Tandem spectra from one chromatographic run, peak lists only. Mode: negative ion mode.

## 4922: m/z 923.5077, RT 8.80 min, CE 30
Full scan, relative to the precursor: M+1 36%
171.003 | 14
695.465 | 29
923.509 | 100

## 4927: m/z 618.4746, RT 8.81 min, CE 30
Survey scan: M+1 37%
139.040 | 4
618.478 | 100

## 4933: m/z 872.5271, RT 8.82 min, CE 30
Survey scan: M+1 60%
100.933 | 67
130.943 | 100

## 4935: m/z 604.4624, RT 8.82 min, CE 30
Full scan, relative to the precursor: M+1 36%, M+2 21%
350.240 | 14
604.461 | 100

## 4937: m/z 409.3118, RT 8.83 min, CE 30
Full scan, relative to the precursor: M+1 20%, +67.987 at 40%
335.240 | 7
409.311 | 100

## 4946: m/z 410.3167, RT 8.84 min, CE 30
336.243 | 11
410.315 | 100

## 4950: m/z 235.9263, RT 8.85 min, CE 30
101.939 | 65
102.948 | 100

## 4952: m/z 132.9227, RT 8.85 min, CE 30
100.934 | 100

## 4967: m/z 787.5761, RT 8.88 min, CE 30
741.575 | 100

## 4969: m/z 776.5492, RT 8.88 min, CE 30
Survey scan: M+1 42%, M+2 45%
190.629 | 20
359.285 | 20
740.570 | 100

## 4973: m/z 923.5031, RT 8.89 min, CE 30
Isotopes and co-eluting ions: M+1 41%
923.503 | 100

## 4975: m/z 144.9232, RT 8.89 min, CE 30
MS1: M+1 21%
100.934 | 100

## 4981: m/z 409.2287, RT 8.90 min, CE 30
335.239 | 100
351.229 | 13
353.251 | 15

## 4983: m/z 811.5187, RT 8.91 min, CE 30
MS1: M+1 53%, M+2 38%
585.504 | 100

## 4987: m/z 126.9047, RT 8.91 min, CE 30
126.905 | 100

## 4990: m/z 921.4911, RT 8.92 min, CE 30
171.006 | 62
693.457 | 67
921.494 | 100

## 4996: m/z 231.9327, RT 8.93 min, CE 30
112.003 | 100
153.079 | 66

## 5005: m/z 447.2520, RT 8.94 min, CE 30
279.234 | 100

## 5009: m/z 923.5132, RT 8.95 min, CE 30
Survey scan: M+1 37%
171.005 | 22
393.940 | 18
695.459 | 19
923.508 | 100

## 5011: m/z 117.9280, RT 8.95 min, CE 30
100.927 | 100

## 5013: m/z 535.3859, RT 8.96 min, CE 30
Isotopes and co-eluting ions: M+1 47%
489.379 | 100

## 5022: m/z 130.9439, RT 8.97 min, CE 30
100.935 | 100

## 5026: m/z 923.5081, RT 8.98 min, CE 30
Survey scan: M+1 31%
433.240 | 20
923.506 | 100

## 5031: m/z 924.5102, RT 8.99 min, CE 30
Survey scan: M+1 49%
171.007 | 56
924.512 | 100

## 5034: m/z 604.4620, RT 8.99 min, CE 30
604.462 | 100

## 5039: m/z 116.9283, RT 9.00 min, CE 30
100.924 | 100

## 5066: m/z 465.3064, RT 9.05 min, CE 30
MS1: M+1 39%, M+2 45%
465.306 | 100

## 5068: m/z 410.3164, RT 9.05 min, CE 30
335.237 | 6
410.315 | 100

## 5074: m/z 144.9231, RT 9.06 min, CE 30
100.933 | 100

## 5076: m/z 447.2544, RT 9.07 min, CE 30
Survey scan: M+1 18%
279.233 | 100

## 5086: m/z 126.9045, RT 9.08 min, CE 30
126.905 | 100

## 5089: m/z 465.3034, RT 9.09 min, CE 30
465.306 | 100

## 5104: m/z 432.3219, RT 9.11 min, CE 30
117.035 | 100
432.322 | 99

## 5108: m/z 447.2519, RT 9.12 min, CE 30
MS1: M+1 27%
279.233 | 100

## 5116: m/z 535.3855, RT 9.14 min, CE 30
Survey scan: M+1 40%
291.761 | 100

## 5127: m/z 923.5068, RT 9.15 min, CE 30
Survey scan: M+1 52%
171.006 | 16
415.226 | 21
923.506 | 100

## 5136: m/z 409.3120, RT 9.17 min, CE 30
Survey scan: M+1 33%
335.239 | 6
409.312 | 100

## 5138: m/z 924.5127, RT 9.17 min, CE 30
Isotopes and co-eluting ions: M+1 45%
171.008 | 45
227.036 | 64
924.513 | 100

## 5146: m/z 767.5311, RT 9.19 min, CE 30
511.289 | 20
767.528 | 100

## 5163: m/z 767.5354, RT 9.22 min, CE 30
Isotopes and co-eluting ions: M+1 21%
255.232 | 38
279.233 | 30
767.532 | 100

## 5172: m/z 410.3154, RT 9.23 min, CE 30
410.315 | 100

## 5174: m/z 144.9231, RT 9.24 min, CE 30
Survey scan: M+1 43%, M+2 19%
100.305 | 39
100.933 | 100

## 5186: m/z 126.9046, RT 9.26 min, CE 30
126.905 | 100

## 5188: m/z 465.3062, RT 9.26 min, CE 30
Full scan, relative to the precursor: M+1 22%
465.308 | 100

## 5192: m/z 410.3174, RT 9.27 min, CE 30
410.315 | 100

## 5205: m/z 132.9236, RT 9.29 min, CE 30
100.933 | 100

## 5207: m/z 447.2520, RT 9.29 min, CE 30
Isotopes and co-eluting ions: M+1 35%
279.234 | 100

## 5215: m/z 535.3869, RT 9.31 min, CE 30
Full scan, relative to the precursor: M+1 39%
459.475 | 100

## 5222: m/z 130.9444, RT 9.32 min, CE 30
100.933 | 100

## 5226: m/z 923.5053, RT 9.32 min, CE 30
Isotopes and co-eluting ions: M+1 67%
171.008 | 22
190.046 | 8
695.471 | 28
923.509 | 100

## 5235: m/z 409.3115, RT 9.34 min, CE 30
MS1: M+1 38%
335.237 | 11
409.311 | 100

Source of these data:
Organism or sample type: Ipomoea batatas
Mass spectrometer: Shimadzu LCMS-9030
Sample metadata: strain: Atacama; material: leaves; method: reversed-phase C18, negative mode, Shimadzu LCMS-9030 qTOF; extract: 80% methanol; sample source: leaves Biological Replication
Project: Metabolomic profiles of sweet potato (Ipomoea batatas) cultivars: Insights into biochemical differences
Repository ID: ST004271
